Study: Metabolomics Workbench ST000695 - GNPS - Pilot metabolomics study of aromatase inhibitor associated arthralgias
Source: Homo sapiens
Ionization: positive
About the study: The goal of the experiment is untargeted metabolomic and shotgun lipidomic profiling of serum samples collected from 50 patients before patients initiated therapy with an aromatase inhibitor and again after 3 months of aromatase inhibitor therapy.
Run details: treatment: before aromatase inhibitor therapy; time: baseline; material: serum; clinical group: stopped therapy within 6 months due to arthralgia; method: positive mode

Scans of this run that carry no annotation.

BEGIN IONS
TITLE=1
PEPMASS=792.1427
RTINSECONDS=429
184.073 100
651.534 69
787.598 57
786.595 51
774.605 29
780.598 19
185.076 18
780.543 14
760.589 13
186.077 13
775.591 7
758.566 7
733.541 6
603.516 6
788.583 6
733.516 4
187.079 4
775.610 4
125.002 4
737.500 4
625.501 3
779.567 3
END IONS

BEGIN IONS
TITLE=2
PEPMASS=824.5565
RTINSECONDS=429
184.074 100
765.483 92
162.956 6
810.578 4
821.878 4
END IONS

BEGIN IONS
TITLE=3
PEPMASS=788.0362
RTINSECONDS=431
184.073 100
185.076 27
785.073 6
125.000 5
86.098 2
END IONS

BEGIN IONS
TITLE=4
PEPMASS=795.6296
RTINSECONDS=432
786.599 100
787.602 88
184.073 42
654.552 7
185.076 4
END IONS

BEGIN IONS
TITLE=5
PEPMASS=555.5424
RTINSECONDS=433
537.533 100
265.272 31
266.274 24
555.542 19
264.268 13
519.522 9
267.278 8
535.530 8
283.284 4
536.525 4
284.284 3
253.273 3
507.521 3
254.273 2
END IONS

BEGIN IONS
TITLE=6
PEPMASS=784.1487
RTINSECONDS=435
184.072 100
781.613 8
185.076 7
761.593 6
724.499 4
760.577 4
759.639 4
600.504 4
722.529 3
758.570 3
759.622 3
780.563 2
781.552 2
END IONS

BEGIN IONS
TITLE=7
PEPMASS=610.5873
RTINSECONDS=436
610.587 100
59.063 21
575.492 15
534.521 3
593.504 3
313.265 2
339.277 2
338.277 2
283.266 2
264.274 1
574.503 1
312.259 1
311.260 1
337.272 1
552.541 1
593.469 1
138.138 1
312.280 1
END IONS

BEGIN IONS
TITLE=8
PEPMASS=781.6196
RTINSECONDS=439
781.611 100
722.542 22
598.551 11
640.568 8
184.072 5
759.633 2
758.566 1
638.558 1
639.565 1
759.575 1
779.089 1
185.077 1
END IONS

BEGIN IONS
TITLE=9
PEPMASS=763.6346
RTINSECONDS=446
184.073 100
185.076 34
761.151 9
125.000 4
END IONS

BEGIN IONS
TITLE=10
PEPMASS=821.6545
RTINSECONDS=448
763.602 100
184.073 33
762.597 7
185.076 4
812.612 2
813.617 2
END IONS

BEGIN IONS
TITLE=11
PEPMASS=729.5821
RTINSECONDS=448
337.273 100
338.277 97
588.537 64
392.291 48
393.294 45
461.285 9
711.547 7
339.290 6
460.281 6
340.291 5
307.299 5
587.538 4
308.304 4
390.274 3
184.073 3
294.314 3
391.281 2
295.316 2
263.236 2
570.535 2
END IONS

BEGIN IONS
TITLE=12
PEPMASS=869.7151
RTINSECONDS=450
811.664 100
184.073 18
869.712 12
811.597 9
END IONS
